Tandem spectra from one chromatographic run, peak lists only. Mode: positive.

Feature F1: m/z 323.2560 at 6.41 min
99.1123,12
158.9543,4
247.2460,20
265.2547,8
266.2130,10
279.2354,8
299.9025,9
307.2678,6
323.2576,100

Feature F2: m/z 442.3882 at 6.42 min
111.0823,14
114.0935,14
175.0710,10
207.0465,10
263.0980,15
309.2808,100
310.2907,26
315.1724,11
316.1796,12
442.3934,88

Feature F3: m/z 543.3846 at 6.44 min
133.0904,7
213.1484,5
241.2121,5
247.1377,6
283.2818,5
300.2032,6
357.2439,5
455.2698,5
529.3722,11
543.3843,100

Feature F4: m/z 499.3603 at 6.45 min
152.0104,9
236.1047,11
247.2018,9
263.2341,10
265.1980,8
383.1775,11
415.1730,9
421.3532,14
497.7683,10
499.3605,100

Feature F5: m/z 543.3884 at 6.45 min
89.0563,9
183.1011,10
217.1583,10
261.1240,8
353.1720,7
384.1870,7
392.2001,11
507.3560,9
541.4417,8
543.3883,100

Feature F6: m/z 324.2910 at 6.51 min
121.1031,22
236.2027,17
324.2946,100

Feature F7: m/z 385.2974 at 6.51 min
132.0978,16
167.0456,13
182.1888,15
217.1041,17
272.1333,13
299.0457,17
303.1857,12
322.9824,12
383.2997,13
385.2932,100

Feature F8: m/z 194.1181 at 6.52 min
138.8980,47
153.0909,100
168.0732,92
169.9819,77

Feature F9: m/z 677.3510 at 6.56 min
115.0802,8
177.1130,9
183.1227,9
237.1073,9
241.0972,8
247.1463,9
471.3681,9
557.4055,30
577.4266,9
677.3461,100

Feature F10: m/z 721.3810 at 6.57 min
133.0827,7
167.0717,8
175.0763,10
365.2641,7
442.2250,7
493.2855,7
601.4139,11
621.4457,10
719.4110,8
721.3799,100

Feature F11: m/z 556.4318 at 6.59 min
99.1124,33
213.2206,26
303.1915,26
371.2259,25
409.1421,24
413.2740,25
427.2108,39
499.3312,24
539.4282,100
540.4124,52

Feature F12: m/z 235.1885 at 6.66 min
86.0929,100
129.0641,48
148.9253,54
166.0814,26
170.9367,43

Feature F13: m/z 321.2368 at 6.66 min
89.0587,21
111.8772,6
168.0760,14
197.9365,10
205.0746,12
257.2607,18
305.2417,27
315.0535,5
319.2780,16
321.2376,100

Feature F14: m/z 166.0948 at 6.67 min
84.9631,13
116.0046,9
124.0847,18
125.0728,31
143.9963,28
148.0854,7
162.0105,12
166.0961,100

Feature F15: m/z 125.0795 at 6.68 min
84.9652,16
125.0806,100

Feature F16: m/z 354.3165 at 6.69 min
99.0578,9
125.1413,8
127.0995,9
131.0883,14
138.0726,10
154.1290,9
313.3012,32
331.3085,100
332.3074,21
349.3103,13

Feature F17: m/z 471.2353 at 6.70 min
142.9349,6
155.0712,8
169.0485,7
173.0545,6
233.1956,7
333.2471,8
369.3052,8
437.3763,6
469.3123,11
471.2374,100

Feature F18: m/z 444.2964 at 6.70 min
125.1341,14
131.0356,14
139.1100,15
151.0968,26
263.2379,14
311.1545,16
347.3171,100
348.3253,56
349.3176,15
429.2660,15

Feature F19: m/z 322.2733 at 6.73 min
93.0678,100
98.9835,54
151.1067,68
283.2918,26

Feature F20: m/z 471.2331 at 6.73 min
151.0936,14
151.1504,11
226.0409,11
278.1925,10
279.1965,10
323.2099,17
357.2139,11
385.2047,10
469.3195,10
471.2341,100

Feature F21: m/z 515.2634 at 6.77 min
155.1447,5
247.1220,5
255.1511,4
269.1873,4
282.2352,5
289.1792,4
347.2604,5
411.3015,4
513.3513,17
515.2623,100

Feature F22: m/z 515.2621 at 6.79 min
133.0906,10
227.1225,8
346.1487,10
398.1836,11
435.3438,10
435.3803,17
483.3554,9
512.4380,9
513.3560,31
515.2610,100

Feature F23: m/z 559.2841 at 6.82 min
188.1063,91
221.1479,96
248.1405,76
279.2296,69
311.2963,60
371.2525,100
381.2653,85
439.2404,72
439.3463,73
495.3078,69

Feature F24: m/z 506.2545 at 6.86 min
105.0714,100
106.0758,12
113.0570,6
119.0511,8
249.1147,31
250.1154,7
309.1365,6
369.1704,24
489.2270,43
490.2274,32

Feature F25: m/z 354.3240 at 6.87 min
129.0937,10
131.0878,20
141.1570,12
245.2281,10
263.2477,13
313.2940,16
331.3011,100
332.2191,9
332.3055,40
333.3043,11

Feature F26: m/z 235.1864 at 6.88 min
86.0931,100
188.0909,23
194.0966,21

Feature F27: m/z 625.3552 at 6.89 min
287.9488,6
393.9777,4
477.0052,5
540.0102,9
545.4017,100
546.4101,33
547.4082,12
558.0149,4
622.0299,54
623.0308,20

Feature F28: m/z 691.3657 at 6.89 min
133.0916,2
195.0573,2
233.1692,2
239.0856,3
295.1282,2
309.1380,2
571.4180,9
611.4651,2
689.4876,2
691.3646,100

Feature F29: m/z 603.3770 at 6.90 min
115.0725,40
133.0866,58
175.1021,44
177.1105,72
285.2730,36
395.2640,45
483.3598,49
523.4136,100
543.4975,38
601.3791,37

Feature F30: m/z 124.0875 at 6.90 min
93.9533,4
124.0871,100

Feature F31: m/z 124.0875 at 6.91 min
83.0595,5
124.0867,100

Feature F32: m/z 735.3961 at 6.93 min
76.0775,2
89.0600,2
239.0819,2
604.3679,2
615.4423,14
616.4588,5
634.4579,3
634.4969,2
635.4619,3
735.3937,100

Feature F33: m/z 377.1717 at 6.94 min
99.0458,4
198.0103,5
217.0928,3
255.1341,4
285.1153,4
295.2909,3
357.3253,3
361.2443,4
363.2670,4
377.1695,100

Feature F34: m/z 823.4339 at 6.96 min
179.1061,3
184.0750,4
250.2302,4
341.1401,4
703.4943,6
704.5048,8
722.5029,10
723.5074,6
724.5228,6
823.4452,100

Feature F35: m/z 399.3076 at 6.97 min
107.0678,100
133.0867,49
155.0583,44
187.0237,96
297.2947,51
319.2397,48
352.3718,46
363.0250,42
394.9604,44
397.1963,47

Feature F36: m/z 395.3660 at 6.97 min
85.1003,15
107.0680,60
195.1152,20
275.2675,16
290.2809,11
311.2591,15
317.2993,24
353.2783,32
377.3172,27
395.3617,100

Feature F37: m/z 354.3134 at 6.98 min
95.0159,7
147.0813,8
230.1405,10
251.2752,7
263.2402,11
313.2940,22
331.3042,100
332.3078,18
335.3062,10
349.3058,9

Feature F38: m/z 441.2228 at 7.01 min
213.1100,15
243.1570,19
344.2266,15
361.3305,18
405.1901,20
408.3018,12
411.9042,15
425.3026,15
439.3192,20
441.2279,100

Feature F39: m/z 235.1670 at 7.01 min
86.0926,100
87.0972,61
151.9378,33
187.9663,63

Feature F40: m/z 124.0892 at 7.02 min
123.0811,9
124.0359,24
124.0877,100
124.2487,3
124.2719,3

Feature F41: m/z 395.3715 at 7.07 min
107.0850,95
113.1317,77
161.1306,59
173.1309,66
201.1626,82
229.1581,100
256.2043,63
283.1127,69
289.2780,80
353.2760,74

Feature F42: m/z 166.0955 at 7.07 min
84.9577,13
125.0324,8
125.0848,11
166.0943,100

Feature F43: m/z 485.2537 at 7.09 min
97.0705,9
121.0630,10
124.0888,8
195.1186,12
206.1932,7
217.1579,10
225.0703,8
263.0420,8
465.3466,8
485.2473,100

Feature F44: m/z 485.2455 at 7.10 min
125.0929,18
195.1237,9
196.1219,9
201.1735,11
263.0374,8
364.1132,7
369.0551,8
405.3329,8
421.3181,8
485.2487,100

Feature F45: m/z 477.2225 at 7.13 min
251.0474,21
252.0473,13
279.0609,16
283.1804,15
307.1098,22
308.1206,10
363.1702,34
419.2384,8
475.2911,8
477.2283,100

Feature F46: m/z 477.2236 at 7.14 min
175.0267,19
251.0423,39
279.0705,24
280.0698,17
283.1703,44
363.1698,90
419.2338,30
420.2345,25
475.2993,61
477.2299,100

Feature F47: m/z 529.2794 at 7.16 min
85.1025,5
227.1803,3
241.1873,3
243.1347,3
276.2281,3
289.1963,3
311.3064,3
409.3315,3
493.3204,3
529.2777,100

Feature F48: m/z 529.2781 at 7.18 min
189.1287,6
203.1430,9
244.1973,7
255.2721,6
332.2265,10
341.2833,7
409.3335,7
425.3180,6
469.2970,7
529.2779,100

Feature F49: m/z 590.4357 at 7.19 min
100.0818,8
162.0983,8
297.1751,9
389.2595,10
411.3631,33
412.3740,21
429.3624,9
521.3786,9
530.2799,9
590.4353,100

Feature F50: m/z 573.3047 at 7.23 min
97.1003,3
133.0892,4
182.1032,3
227.1266,4
237.0717,3
257.1582,3
277.1832,3
386.3063,3
493.4031,5
573.3077,100

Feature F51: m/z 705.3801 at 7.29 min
133.0837,2
177.1070,2
585.4357,15
586.4262,6
601.4150,2
603.4519,1
625.4799,2
630.3814,1
664.4477,2
705.3793,100

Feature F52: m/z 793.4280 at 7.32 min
155.1071,3
177.1134,4
274.2021,3
373.2441,3
635.3829,3
673.4860,11
674.4854,11
692.4763,3
693.4924,5
793.4322,100

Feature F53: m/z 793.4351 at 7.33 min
133.0832,3
175.1302,5
177.1138,5
425.3407,3
673.5040,6
691.5117,5
692.5203,4
693.5078,3
713.5320,5
793.4411,100

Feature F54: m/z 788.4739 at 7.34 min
115.0779,4
185.0740,5
250.1478,4
309.2741,4
311.2909,5
523.2402,4
523.3393,5
691.4954,100
692.5016,23
693.4902,14

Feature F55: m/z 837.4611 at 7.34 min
220.1436,4
271.1521,5
296.2107,5
377.2342,5
718.5219,5
735.5037,6
736.5302,9
737.5278,7
835.4882,4
837.4629,100

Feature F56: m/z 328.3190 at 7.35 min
95.0861,20
111.1151,24
196.0671,22
197.1259,13
286.2647,8
303.2802,21
310.3037,21
326.6897,6
328.3176,100

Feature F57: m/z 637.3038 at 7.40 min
239.0513,6
283.2688,5
337.0240,31
393.0847,18
394.0991,8
469.1165,7
525.1793,21
581.2463,71
582.2401,21
637.3069,100

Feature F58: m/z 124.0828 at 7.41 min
123.0903,5
124.0410,11
124.0882,100

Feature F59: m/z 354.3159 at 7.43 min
121.0748,5
131.0875,6
149.0956,6
295.2831,8
313.2899,23
331.3042,98
332.3073,19
333.3005,7
349.3130,20
354.3199,100

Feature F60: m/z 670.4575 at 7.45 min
89.0602,37
117.0894,34
133.0842,100
177.1113,88
221.1364,45
239.1488,21
313.3083,21
333.1908,45
421.2390,25
670.4587,68

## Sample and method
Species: Homo sapiens
Acquired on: maXis
Preparation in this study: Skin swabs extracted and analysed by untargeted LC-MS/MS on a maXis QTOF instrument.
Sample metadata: material: skin swab; clinical group: psoriasis
Study: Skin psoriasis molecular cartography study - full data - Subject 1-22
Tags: Skin, Psoriasis
